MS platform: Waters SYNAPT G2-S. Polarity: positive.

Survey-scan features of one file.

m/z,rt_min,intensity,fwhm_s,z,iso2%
598.413,8.52,5.4e2,8,1,-
554.391,8.52,2.8e2,7,-,-
546.399,8.54,3.5e3,3,1,-
502.373,8.54,3.2e3,4,1,-
331.225,8.54,3.1e3,4,-,-
397.294,8.54,1.1e3,4,-,-
441.320,8.54,9.2e2,5,-,-
503.374,8.54,8.9e2,5,-,-
391.223,8.54,7.5e2,5,-,-
485.348,8.54,5.4e2,5,-,-
813.445,8.54,4.7e2,36,-,-
458.347,8.55,1.3e3,5,-,-
375.250,8.55,1.2e3,5,-,-
347.199,8.55,4.5e2,3,-,-
566.381,8.57,3.3e3,7,1,-
311.294,8.57,1.2e3,4,-,-
350.266,8.59,2.1e3,8,-,-
282.279,8.59,1.2e3,5,-,-
254.249,8.59,8.4e2,5,-,-
526.386,8.59,6.8e2,8,-,-
313.273,8.59,5.9e2,22,-,-
306.279,8.59,5.7e2,13,-,-
265.253,8.59,3.1e2,12,-,-
309.204,8.60,1.5e3,6,-,-
369.346,8.60,1.0e3,5,-,-
428.375,8.60,5.4e2,9,-,-
124.087,8.60,4.2e2,30,-,-
529.379,8.60,3.8e2,8,-,-
551.343,8.60,3.7e2,6,-,-
363.250,8.63,1.8e3,6,1,-
379.223,8.63,1.1e3,7,-,-
366.241,8.63,8.8e2,6,-,-
813.438,8.63,4.5e2,10,-,-
415.190,8.63,3.4e2,8,-,-
400.378,8.65,3.5e3,4,-,-
952.578,8.65,6.7e2,3,-,-
747.566,8.65,4.4e2,6,-,-
818.609,8.65,3.4e2,12,-,-
297.240,8.67,2.2e3,5,-,-
592.396,8.67,6.2e2,4,-,-
621.355,8.67,3.2e2,11,-,-
732.544,8.70,1.9e3,5,-,-
228.232,8.70,1.1e3,3,-,-
483.406,8.70,4.7e2,4,-,-
421.231,8.70,3.7e2,16,-,-
644.493,8.72,3.4e3,3,-,-
688.520,8.72,2.6e3,6,-,-
810.429,8.72,5.5e2,21,-,-
305.246,8.72,5.2e2,13,-,-
527.429,8.72,3.1e2,8,-,-
399.250,8.72,2.8e2,8,-,-
383.364,8.74,8.8e2,4,-,-
413.263,8.74,4.0e2,19,-,-
337.277,8.74,3.8e2,8,-,-
662.446,8.74,3.2e2,5,-,-
672.525,8.75,1.6e3,4,1,-
451.362,8.77,5.0e3,4,-,-
737.261,8.77,1.4e3,6,1,-
445.264,8.77,4.8e2,32,-,-
483.411,8.77,4.3e2,4,-,-
618.419,8.77,3.9e2,6,-,-
810.416,8.77,3.7e2,5,-,-
341.266,8.79,4.9e3,4,-,-
297.240,8.79,4.7e3,3,1,-
424.363,8.79,3.8e3,4,-,-
151.096,8.79,2.6e3,4,-,-
357.240,8.79,2.1e3,5,-,-
195.123,8.79,1.6e3,4,-,-
401.266,8.79,1.3e3,6,-,-
133.087,8.79,1.2e3,4,-,-
429.260,8.79,1.2e3,12,-,-
445.235,8.79,8.7e2,5,-,-
574.397,8.79,7.2e2,6,-,-
746.561,8.79,6.9e2,9,-,-
177.113,8.79,5.9e2,7,-,-
864.682,8.79,5.6e2,7,-,-
239.149,8.79,4.6e2,7,-,-
790.584,8.79,4.1e2,16,-,-
812.429,8.79,3.4e2,5,-,-
530.368,8.80,5.7e2,7,-,-
439.379,8.80,3.0e2,9,-,-
377.169,8.82,1.1e3,7,-,-
393.145,8.82,6.7e2,5,-,-
362.303,8.82,5.7e2,6,-,-
823.312,8.82,4.7e2,12,-,-
327.254,8.82,4.4e2,10,-,-
311.127,8.82,3.9e2,15,-,-
397.377,8.82,2.9e2,6,-,-
150.113,8.82,2.8e2,34,-,-
812.440,8.84,1.0e3,13,-,-
486.341,8.84,9.7e2,6,-,-
367.245,8.86,1.2e3,6,-,-
864.670,8.86,6.8e2,24,-,-
383.219,8.86,5.0e2,7,-,-
886.612,8.86,3.2e2,8,-,-
842.580,8.87,5.7e2,6,-,-
798.550,8.87,4.8e2,6,-,-
399.216,8.87,3.3e2,8,-,-
337.274,8.90,1.1e3,32,-,-
754.530,8.90,9.9e2,5,-,-
443.219,8.90,8.5e2,5,-,-
393.240,8.90,7.7e2,8,-,-
820.654,8.90,7.3e2,4,-,-
688.491,8.90,7.0e2,17,-,-
263.236,8.90,6.2e2,6,-,-
642.477,8.90,4.4e2,14,-,-
402.356,8.90,4.0e2,18,-,-
443.332,8.90,3.7e2,12,-,-
378.267,8.90,3.6e2,9,-,-
702.542,8.90,3.5e2,9,-,-
730.566,8.92,1.2e3,6,1,-
710.502,8.92,8.4e2,6,-,-
144.102,8.92,3.2e2,46,-,-
327.230,8.94,1.1e3,6,-,-
812.446,8.94,5.8e2,4,-,-
812.571,8.94,5.4e2,9,1,-
865.688,8.94,4.9e2,8,-,-
839.289,8.94,4.6e2,13,-,-
666.478,8.94,4.2e2,8,-,-
508.382,8.94,3.2e2,8,-,-
680.493,8.95,1.2e3,10,1,-
510.394,8.95,1.1e3,3,-,-
724.518,8.95,8.6e2,11,1,-
133.065,8.95,5.1e2,13,-,-
638.393,8.95,4.2e2,28,-,-
430.392,8.95,3.7e2,10,-,-
283.172,8.95,3.1e2,29,-,-
449.266,8.95,2.9e2,18,-,-
311.255,8.97,5.0e3,6,1,-
746.562,8.97,2.0e3,4,-,-
397.379,8.97,1.7e3,5,1,-
579.292,8.97,1.0e3,18,1,-
636.466,8.97,9.7e2,8,1,-
790.589,8.97,9.7e2,4,-,-
768.542,8.97,7.3e2,10,1,-
371.252,8.97,4.8e2,5,-,-
550.342,8.97,4.5e2,17,-,-
613.371,8.97,4.5e2,3,-,-
597.396,8.97,3.6e2,6,-,-
313.276,8.97,3.4e2,13,-,-
565.378,8.97,3.1e2,11,-,-
217.105,8.97,2.8e2,17,-,-
702.534,8.99,2.3e3,5,1,10
340.394,8.99,1.9e3,4,1,-
327.228,8.99,7.2e2,4,-,-
638.384,8.99,6.4e2,5,-,-
215.126,8.99,3.7e2,11,-,-
619.439,8.99,3.2e2,9,-,-
555.293,8.99,3.0e2,30,-,-
658.509,9.00,3.1e3,4,1,-
443.219,9.00,8.9e2,9,-,-
578.438,9.00,5.0e2,8,-,-
429.263,9.00,4.8e2,9,-,-
575.245,9.00,4.0e2,21,-,-
814.563,9.00,3.8e2,8,-,-
561.282,9.00,3.4e2,18,-,-
561.361,9.00,3.3e2,21,-,-
379.193,9.00,2.9e2,26,-,-
909.711,9.00,2.8e2,8,-,-
570.457,9.02,5.6e3,3,1,-
256.264,9.02,4.5e3,6,-,-
614.483,9.02,3.2e3,5,1,-
453.263,9.02,6.0e2,5,-,-
516.424,9.02,4.7e2,4,-,-
663.461,9.02,2.8e2,21,-,-
556.405,9.04,1.1e3,61,-,-
865.677,9.04,6.5e2,25,-,-
386.399,9.04,6.3e2,6,-,-
401.243,9.04,5.5e2,9,-,-
820.659,9.04,5.5e2,7,-,-
533.307,9.04,5.1e2,20,-,-
547.357,9.04,3.7e2,4,-,-
747.561,9.04,3.6e2,25,-,-
438.379,9.06,5.7e3,4,1,-
482.405,9.06,5.7e3,4,1,-
896.463,9.06,3.5e3,3,1,-
311.256,9.06,3.1e3,4,-,-
917.393,9.06,2.7e3,3,-,-
465.378,9.06,2.4e3,3,1,-
355.282,9.06,2.3e3,4,1,-
333.300,9.06,1.9e3,8,-,-
171.138,9.06,1.8e3,4,-,-
151.097,9.06,1.4e3,4,-,-
133.086,9.06,1.3e3,4,-,-
371.255,9.06,1.2e3,8,-,-
415.281,9.06,1.2e3,7,-,-
459.307,9.06,1.0e3,8,-,-
195.123,9.06,1.0e3,4,-,-
394.353,9.06,8.1e2,5,-,-
821.657,9.06,5.2e2,18,-,-
794.641,9.06,4.2e2,5,-,-
391.283,9.06,3.4e2,11,-,-
509.404,9.06,3.0e2,29,-,-
720.301,9.07,8.7e2,4,-,-
437.288,9.07,5.9e2,8,-,-
395.170,9.07,3.8e2,13,-,-
841.571,9.07,3.0e2,6,-,-
351.140,9.07,2.9e2,6,-,-
788.608,9.09,1.5e3,4,1,-
480.330,9.09,8.0e2,4,-,-
411.394,9.09,5.8e2,9,-,-
619.284,9.09,5.4e2,16,1,-
695.592,9.09,4.8e2,6,-,-
517.337,9.09,4.1e2,14,-,-
440.338,9.09,3.4e2,9,-,-
279.093,9.11,1.8e3,122,1,-
282.280,9.11,1.4e3,6,-,-
325.212,9.11,1.2e3,5,-,-
395.206,9.11,9.1e2,13,-,-
544.454,9.11,6.5e2,11,-,-
810.752,9.11,5.3e2,8,-,-
236.168,9.11,4.9e2,23,-,-
429.260,9.11,4.7e2,8,-,-
354.285,9.11,3.9e2,38,-,-
819.597,9.11,3.5e2,12,-,-
689.531,9.11,3.4e2,9,-,-
795.632,9.11,3.4e2,16,-,-
251.046,9.11,3.3e2,4,-,-
845.699,9.11,2.9e2,10,-,-
814.572,9.12,2.8e3,5,1,-
818.604,9.12,1.4e3,8,1,-
830.544,9.12,1.3e3,6,-,-
544.459,9.12,9.3e2,8,-,-
327.254,9.12,8.8e2,7,-,-
371.126,9.12,7.0e2,10,-,-
355.152,9.12,5.5e2,8,-,-
512.379,9.12,5.2e2,24,-,-
484.254,9.12,5.0e2,10,-,-
535.252,9.12,4.8e2,9,-,-
240.232,9.12,4.6e2,12,-,-
682.514,9.12,4.1e2,23,-,-
383.316,9.12,3.8e2,15,-,-
829.661,9.12,3.5e2,12,-,-
761.604,9.12,3.4e2,7,-,-
909.705,9.12,3.4e2,23,-,-
268.263,9.12,3.3e2,20,-,-
387.099,9.12,3.3e2,5,-,-
700.565,9.12,3.2e2,10,-,-
836.766,9.12,3.0e2,10,-,-
592.127,9.12,3.0e2,17,-,-
561.366,9.12,3.0e2,12,-,-
820.649,9.14,1.5e3,21,1,-
451.303,9.14,8.5e2,7,-,-
399.251,9.14,7.2e2,9,-,-
607.455,9.14,4.0e2,5,-,-
466.371,9.14,3.8e2,10,-,-
658.518,9.14,3.2e2,18,-,-
733.528,9.14,3.1e2,30,-,-
787.675,9.14,3.0e2,9,-,-
750.615,9.14,2.9e2,12,-,-
591.217,9.17,6.5e2,27,1,-
457.273,9.17,6.5e2,16,-,-
473.265,9.17,6.4e2,10,-,-
425.410,9.17,6.2e2,6,-,-
536.615,9.17,5.9e2,9,-,-
579.295,9.17,5.8e2,12,-,-
463.302,9.17,5.6e2,9,-,-
489.286,9.17,5.3e2,14,-,-
335.126,9.17,5.1e2,13,-,-
457.292,9.17,5.0e2,20,-,-
823.315,9.17,5.0e2,32,1,-
311.294,9.17,4.3e2,15,-,-
337.105,9.17,4.0e2,97,-,-
803.648,9.17,3.8e2,14,-,-
853.724,9.17,3.6e2,9,-,-
526.391,9.17,3.6e2,11,-,-
801.691,9.17,3.5e2,29,-,-
820.558,9.17,3.5e2,17,-,-
818.670,9.17,3.4e2,20,-,-
499.370,9.17,3.3e2,7,-,-
173.079,9.17,3.2e2,22,-,-
149.024,9.17,3.1e2,17,-,-
291.140,9.17,2.9e2,32,-,-
325.271,9.19,2.6e3,5,1,-
908.700,9.19,6.4e2,12,-,-
689.487,9.19,6.1e2,13,-,-
258.279,9.19,5.8e2,38,-,-
821.665,9.19,5.8e2,7,-,-
550.418,9.19,4.9e2,17,-,-
575.103,9.19,4.1e2,18,-,-
782.601,9.19,3.8e2,17,-,-
839.661,9.19,3.2e2,13,-,-
788.572,9.20,1.6e3,6,1,-
832.598,9.20,8.8e2,9,-,-
508.361,9.20,5.0e2,10,-,-
876.631,9.20,4.4e2,6,-,-
583.402,9.20,3.9e2,18,-,-
355.070,9.20,3.8e2,11,-,-
579.662,9.20,3.5e2,19,-,-
199.181,9.20,3.3e2,42,-,-
297.145,9.20,3.2e2,14,-,-
744.546,9.22,2.3e3,7,1,-
804.605,9.22,1.7e3,4,-,-
381.278,9.22,9.9e2,8,-,-
760.582,9.22,9.4e2,4,-,-
441.322,9.22,8.4e2,6,-,-
759.220,9.22,7.2e2,26,-,-
442.301,9.22,3.9e2,19,-,-
173.133,9.22,3.7e2,8,-,-
435.200,9.22,3.0e2,8,-,-
439.194,9.22,2.9e2,28,-,-
393.298,9.22,2.9e2,13,-,-
716.552,9.24,3.1e3,3,1,-
700.519,9.24,2.6e3,8,1,-
760.573,9.24,2.0e3,4,1,-
846.653,9.24,1.3e3,5,1,-
381.275,9.24,1.1e3,5,-,-
415.153,9.24,7.3e2,6,-,-
297.239,9.24,5.5e2,11,-,-
721.448,9.24,5.5e2,7,-,-
797.551,9.24,5.0e2,13,-,-
399.179,9.24,4.6e2,7,-,-
217.106,9.24,3.5e2,16,-,-
682.631,9.24,3.3e2,5,-,-
990.695,9.24,3.0e2,4,-,-
672.524,9.26,4.9e3,4,1,-
656.494,9.26,3.1e3,8,1,-
858.614,9.26,2.9e3,7,1,13
612.468,9.26,1.7e3,8,1,-
902.641,9.26,1.5e3,5,1,-
283.263,9.26,1.2e3,8,-,-
230.248,9.26,1.1e3,57,-,-
529.370,9.26,9.9e2,8,-,-
864.677,9.26,9.6e2,28,-,-
551.415,9.26,8.5e2,6,-,-
946.664,9.26,7.5e2,6,1,-
677.426,9.26,7.0e2,7,-,-
545.344,9.26,5.9e2,5,-,-
621.360,9.26,5.0e2,9,-,-
633.392,9.26,5.0e2,17,-,-
561.361,9.26,3.8e2,12,-,-
187.145,9.26,3.4e2,17,-,-
421.233,9.26,3.4e2,8,-,-
838.655,9.26,3.1e2,10,-,-
256.264,9.26,3.1e2,5,-,-
494.352,9.26,2.8e2,12,-,-
814.587,9.27,5.5e3,6,1,12
628.498,9.27,5.4e3,4,1,-
568.441,9.27,1.2e3,5,-,-
589.371,9.27,1.1e3,4,-,-
573.398,9.27,1.0e3,6,1,-
617.423,9.27,7.1e2,6,-,-
578.660,9.27,6.9e2,14,-,-
633.401,9.27,6.0e2,7,-,-
794.633,9.27,5.8e2,26,-,-
350.254,9.27,5.7e2,23,-,-
689.523,9.27,5.0e2,8,-,-
266.173,9.27,4.3e2,7,-,-
732.549,9.27,3.3e2,21,-,-
635.487,9.27,2.9e2,8,-,-
626.660,9.27,2.9e2,14,-,-
273.168,9.27,2.9e2,9,-,-
540.447,9.29,5.6e3,3,-,-
584.472,9.29,5.4e3,4,-,-
598.628,9.29,4.3e3,10,1,13
747.466,9.29,1.4e3,7,1,-
319.284,9.29,1.3e3,8,-,-
250.178,9.29,1.0e3,9,-,-
791.491,9.29,9.5e2,6,-,-
776.526,9.29,7.4e2,7,-,-
459.178,9.29,7.2e2,7,-,-
341.266,9.29,6.1e2,9,-,-
357.240,9.29,5.5e2,9,-,-
362.303,9.29,4.2e2,6,-,-
775.518,9.29,3.4e2,4,-,-
761.604,9.29,3.0e2,6,-,-
605.404,9.29,2.9e2,5,-,-
496.420,9.31,5.7e3,4,1,-
435.368,9.31,3.9e3,3,-,-
452.394,9.31,2.9e3,3,-,-
511.360,9.31,1.5e3,5,-,-
709.509,9.31,1.1e3,5,1,-
550.430,9.31,1.1e3,5,-,-
688.520,9.31,5.3e2,10,-,-
357.147,9.31,5.1e2,7,-,-
401.266,9.31,5.1e2,12,-,-
557.404,9.31,4.9e2,17,-,-
753.535,9.31,4.6e2,14,1,-
952.729,9.31,3.0e2,7,-,-
594.456,9.32,4.0e3,6,1,10
309.279,9.32,3.6e3,7,1,-
599.412,9.32,3.6e3,4,-,-
555.387,9.32,3.4e3,4,1,-
615.386,9.32,2.9e3,5,1,-
577.432,9.32,2.8e3,5,1,-
659.412,9.32,2.5e3,6,1,-
325.272,9.32,2.5e3,4,-,-
571.360,9.32,2.3e3,3,-,-
151.097,9.32,2.2e3,4,-,-
703.439,9.32,2.2e3,5,1,17
621.457,9.32,2.0e3,6,1,-
385.271,9.32,1.8e3,3,-,-
600.468,9.32,1.5e3,7,1,-
533.405,9.32,1.4e3,7,-,-
665.482,9.32,1.3e3,5,1,-
687.466,9.32,1.1e3,13,1,-
758.222,9.32,9.7e2,22,-,-
578.434,9.32,9.1e2,10,-,-
644.495,9.32,7.8e2,7,-,-
533.310,9.32,7.5e2,17,-,-
